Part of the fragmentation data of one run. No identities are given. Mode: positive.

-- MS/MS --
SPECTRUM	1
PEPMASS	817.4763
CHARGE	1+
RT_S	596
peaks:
MZ = 206.4731 y = 1
MZ = 817.4751 y = 100

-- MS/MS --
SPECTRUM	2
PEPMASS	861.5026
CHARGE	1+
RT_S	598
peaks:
MZ = 861.5023 y = 100

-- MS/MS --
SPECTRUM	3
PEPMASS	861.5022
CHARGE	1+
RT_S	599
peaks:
MZ = 67.8952 y = 1
MZ = 77.0586 y = 1
MZ = 78.8808 y = 1
MZ = 80.0507 y = 1
MZ = 103.9057 y = 1
MZ = 104.1069 y = 1
MZ = 135.8527 y = 1
MZ = 136.8823 y = 1
MZ = 142.9605 y = 1
MZ = 215.9262 y = 1
MZ = 444.7888 y = 1
MZ = 575.5607 y = 1
MZ = 844.0043 y = 1
MZ = 861.5017 y = 100

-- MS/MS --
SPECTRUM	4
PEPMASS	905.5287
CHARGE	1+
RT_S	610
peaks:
MZ = 905.5276 y = 100

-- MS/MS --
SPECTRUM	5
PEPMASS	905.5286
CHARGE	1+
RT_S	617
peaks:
MZ = 905.5284 y = 100

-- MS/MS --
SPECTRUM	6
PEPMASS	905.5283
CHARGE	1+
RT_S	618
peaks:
MZ = 905.5276 y = 100

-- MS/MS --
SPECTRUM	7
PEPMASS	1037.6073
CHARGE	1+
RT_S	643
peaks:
MZ = 52.0058 y = 1
MZ = 74.9633 y = 1
MZ = 112.8905 y = 1
MZ = 152.1708 y = 1
MZ = 236.9400 y = 1
MZ = 437.0423 y = 1
MZ = 441.3159 y = 1
MZ = 628.0689 y = 1
MZ = 677.2238 y = 1
MZ = 905.8287 y = 1
MZ = 1037.6053 y = 100

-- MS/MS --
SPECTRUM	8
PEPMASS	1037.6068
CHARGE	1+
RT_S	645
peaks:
MZ = 68.0529 y = 1
MZ = 83.9730 y = 1
MZ = 94.9255 y = 1
MZ = 105.9337 y = 1
MZ = 121.8637 y = 1
MZ = 123.8713 y = 1
MZ = 137.0044 y = 1
MZ = 148.9504 y = 1
MZ = 255.1746 y = 1
MZ = 260.2036 y = 1
MZ = 279.7605 y = 1
MZ = 310.7098 y = 1
MZ = 322.2924 y = 1
MZ = 384.4094 y = 1
MZ = 437.4033 y = 1
MZ = 448.8302 y = 1
MZ = 479.0520 y = 1
MZ = 667.7919 y = 1
MZ = 668.6949 y = 1
MZ = 675.3430 y = 2
MZ = 733.1382 y = 1
MZ = 811.4550 y = 1
MZ = 820.7555 y = 1
MZ = 1037.6058 y = 100

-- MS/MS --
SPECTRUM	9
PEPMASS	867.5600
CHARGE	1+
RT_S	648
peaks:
MZ = 147.1040 y = 4
MZ = 160.1119 y = 13
MZ = 161.1153 y = 5
MZ = 216.1744 y = 21
MZ = 217.1775 y = 10
MZ = 420.2372 y = 20
MZ = 421.2406 y = 24
MZ = 422.2428 y = 9
MZ = 464.2636 y = 79
MZ = 465.2669 y = 100
MZ = 466.2692 y = 43
MZ = 467.2719 y = 6
MZ = 867.5623 y = 67

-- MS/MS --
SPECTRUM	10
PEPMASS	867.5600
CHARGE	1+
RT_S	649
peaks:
MZ = 147.1040 y = 5
MZ = 160.1118 y = 13
MZ = 161.1155 y = 5
MZ = 216.1743 y = 20
MZ = 217.1778 y = 11
MZ = 420.2374 y = 19
MZ = 421.2406 y = 26
MZ = 422.2435 y = 10
MZ = 464.2638 y = 65
MZ = 465.2670 y = 100
MZ = 466.2697 y = 44
MZ = 467.2724 y = 7
MZ = 867.5623 y = 71

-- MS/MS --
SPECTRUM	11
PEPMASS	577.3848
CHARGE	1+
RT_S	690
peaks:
MZ = 55.0401 y = 4
MZ = 65.0936 y = 4
MZ = 66.8949 y = 3
MZ = 170.1542 y = 4
MZ = 371.8799 y = 4
MZ = 437.2999 y = 7
MZ = 444.9624 y = 4
MZ = 461.3427 y = 6
MZ = 472.3162 y = 4
MZ = 505.2221 y = 4
MZ = 516.3860 y = 12
MZ = 542.3615 y = 7
MZ = 559.3735 y = 19
MZ = 560.3770 y = 91
MZ = 577.3845 y = 100

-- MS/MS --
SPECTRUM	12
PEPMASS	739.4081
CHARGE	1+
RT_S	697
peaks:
MZ = 104.1067 y = 22
MZ = 132.1018 y = 8
MZ = 667.3834 y = 2
MZ = 739.4077 y = 100

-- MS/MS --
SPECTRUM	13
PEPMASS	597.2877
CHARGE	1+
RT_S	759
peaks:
MZ = 104.1070 y = 1
MZ = 155.0688 y = 1
MZ = 185.0421 y = 1
MZ = 199.0946 y = 1
MZ = 345.1512 y = 1
MZ = 539.2816 y = 20
MZ = 540.2842 y = 2
MZ = 579.2758 y = 3
MZ = 597.2866 y = 100

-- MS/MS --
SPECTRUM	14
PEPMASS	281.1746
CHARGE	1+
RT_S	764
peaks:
MZ = 57.0704 y = 11
MZ = 83.0488 y = 39
MZ = 95.0853 y = 12
MZ = 107.0850 y = 10
MZ = 109.0647 y = 12
MZ = 109.1008 y = 13
MZ = 111.0804 y = 12
MZ = 113.0957 y = 11
MZ = 119.0853 y = 9
MZ = 121.1009 y = 14
MZ = 122.0715 y = 13
MZ = 123.0800 y = 39
MZ = 123.1169 y = 10
MZ = 127.0751 y = 20
MZ = 133.1012 y = 12
MZ = 135.0804 y = 9
MZ = 137.0959 y = 18
MZ = 141.0909 y = 26
MZ = 151.0388 y = 9
MZ = 151.1116 y = 12
MZ = 153.0907 y = 16
MZ = 161.0959 y = 16
MZ = 163.0746 y = 11
MZ = 165.0909 y = 23
MZ = 165.1271 y = 18
MZ = 167.0700 y = 16
MZ = 179.1064 y = 47
MZ = 193.0859 y = 12
MZ = 207.1014 y = 39
MZ = 217.1579 y = 11
MZ = 221.1528 y = 13
MZ = 225.1109 y = 14
MZ = 235.1688 y = 96
MZ = 245.1529 y = 23
MZ = 263.1634 y = 100
MZ = 281.1724 y = 53

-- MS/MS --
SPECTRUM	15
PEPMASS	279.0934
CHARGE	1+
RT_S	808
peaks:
MZ = 219.0571 y = 16
MZ = 220.0605 y = 2
MZ = 279.0933 y = 100

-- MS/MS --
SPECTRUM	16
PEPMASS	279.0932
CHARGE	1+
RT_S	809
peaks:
MZ = 219.0570 y = 16
MZ = 220.0603 y = 2
MZ = 279.0932 y = 100

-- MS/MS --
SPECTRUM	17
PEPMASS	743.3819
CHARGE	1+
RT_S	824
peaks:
MZ = 111.0419 y = 1
MZ = 119.0218 y = 1
MZ = 155.0687 y = 3
MZ = 190.1400 y = 1
MZ = 199.0947 y = 1
MZ = 218.9417 y = 1
MZ = 229.0685 y = 1
MZ = 257.0996 y = 2
MZ = 257.1373 y = 1
MZ = 271.1526 y = 3
MZ = 287.1469 y = 2
MZ = 301.1270 y = 3
MZ = 308.1333 y = 1
MZ = 345.1528 y = 2
MZ = 389.1798 y = 3
MZ = 477.2334 y = 3
MZ = 478.2337 y = 1
MZ = 511.4550 y = 1
MZ = 545.5338 y = 1
MZ = 611.3779 y = 2
MZ = 685.3768 y = 17
MZ = 686.3768 y = 6
MZ = 743.3801 y = 100

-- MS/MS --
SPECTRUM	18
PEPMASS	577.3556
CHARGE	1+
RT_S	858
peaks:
MZ = 505.3347 y = 100
MZ = 506.3380 y = 26
MZ = 577.3563 y = 57

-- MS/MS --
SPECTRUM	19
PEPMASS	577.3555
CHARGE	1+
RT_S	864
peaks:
MZ = 505.3343 y = 100
MZ = 506.3377 y = 24
MZ = 577.3555 y = 57

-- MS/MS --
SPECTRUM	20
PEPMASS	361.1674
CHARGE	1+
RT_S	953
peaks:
MZ = 57.0698 y = 33
MZ = 75.1062 y = 32
MZ = 109.1005 y = 78
MZ = 119.0850 y = 46
MZ = 123.0797 y = 66
MZ = 123.1164 y = 32
MZ = 128.1464 y = 30
MZ = 133.1015 y = 34
MZ = 139.0746 y = 91
MZ = 147.0805 y = 35
MZ = 153.0544 y = 34
MZ = 171.1174 y = 34
MZ = 189.1267 y = 34
MZ = 195.1364 y = 50
MZ = 224.0607 y = 31
MZ = 233.1521 y = 48
MZ = 288.6828 y = 34
MZ = 313.1307 y = 76
MZ = 343.2236 y = 100

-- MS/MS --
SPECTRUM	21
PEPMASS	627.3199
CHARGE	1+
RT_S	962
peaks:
MZ = 295.0851 y = 3
MZ = 333.1361 y = 10
MZ = 351.1476 y = 92
MZ = 352.1511 y = 15
MZ = 369.1581 y = 100
MZ = 370.1616 y = 18
MZ = 374.1632 y = 4

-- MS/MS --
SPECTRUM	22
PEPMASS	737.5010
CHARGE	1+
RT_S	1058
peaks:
MZ = 737.5010 y = 100

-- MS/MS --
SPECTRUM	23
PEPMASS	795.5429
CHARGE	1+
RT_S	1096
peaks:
MZ = 687.5101 y = 1
MZ = 795.5425 y = 100

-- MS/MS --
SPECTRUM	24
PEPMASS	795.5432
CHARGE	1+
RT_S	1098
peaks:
MZ = 141.0659 y = 1
MZ = 795.5430 y = 100

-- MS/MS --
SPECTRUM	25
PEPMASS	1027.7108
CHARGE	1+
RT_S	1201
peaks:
MZ = 73.0544 y = 1
MZ = 193.0172 y = 1
MZ = 241.0300 y = 1
MZ = 251.0616 y = 1
MZ = 305.9272 y = 1
MZ = 405.9195 y = 1
MZ = 447.0497 y = 1
MZ = 462.1256 y = 1
MZ = 533.0318 y = 1
MZ = 614.4609 y = 1
MZ = 628.9999 y = 1
MZ = 694.7541 y = 1
MZ = 900.0995 y = 1
MZ = 1027.7087 y = 100

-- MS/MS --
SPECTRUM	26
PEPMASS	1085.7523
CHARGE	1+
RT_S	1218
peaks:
MZ = 52.9068 y = 2
MZ = 75.0176 y = 2
MZ = 153.0544 y = 2
MZ = 159.0813 y = 2
MZ = 387.2934 y = 2
MZ = 442.1892 y = 2
MZ = 476.8835 y = 2
MZ = 634.8568 y = 2
MZ = 639.9740 y = 2
MZ = 649.0981 y = 2
MZ = 787.2239 y = 2
MZ = 867.6333 y = 3
MZ = 938.0766 y = 2
MZ = 973.6265 y = 2
MZ = 994.4805 y = 2
MZ = 994.9329 y = 2
MZ = 1085.7518 y = 100

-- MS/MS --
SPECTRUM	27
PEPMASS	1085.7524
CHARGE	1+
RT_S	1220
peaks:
MZ = 77.0108 y = 2
MZ = 110.9198 y = 2
MZ = 118.1302 y = 2
MZ = 125.8727 y = 2
MZ = 130.8307 y = 2
MZ = 158.0228 y = 2
MZ = 304.7274 y = 2
MZ = 318.9493 y = 2
MZ = 659.8096 y = 2
MZ = 661.1738 y = 2
MZ = 766.9597 y = 2
MZ = 968.6578 y = 2
MZ = 1085.7533 y = 100

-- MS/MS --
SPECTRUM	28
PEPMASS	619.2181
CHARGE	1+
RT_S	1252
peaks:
MZ = 443.2217 y = 10
MZ = 444.2273 y = 7
MZ = 457.2008 y = 6
MZ = 470.2093 y = 5
MZ = 471.2169 y = 21
MZ = 472.2246 y = 100
MZ = 473.2313 y = 26
MZ = 474.2020 y = 4
MZ = 484.1885 y = 5
MZ = 486.2039 y = 5
MZ = 487.2116 y = 25
MZ = 488.2184 y = 35
MZ = 489.2229 y = 8
MZ = 497.1960 y = 24
MZ = 498.2028 y = 32
MZ = 499.2087 y = 11
MZ = 514.1967 y = 3
MZ = 515.2065 y = 9
MZ = 516.2092 y = 3
MZ = 532.2092 y = 52
MZ = 533.2123 y = 18
MZ = 559.1964 y = 7

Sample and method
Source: Ostreopsis
MS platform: LTQ Orbitrap Elite
Extract: PPL solid phase extraction at pH 8
Material: culture supernatant
Data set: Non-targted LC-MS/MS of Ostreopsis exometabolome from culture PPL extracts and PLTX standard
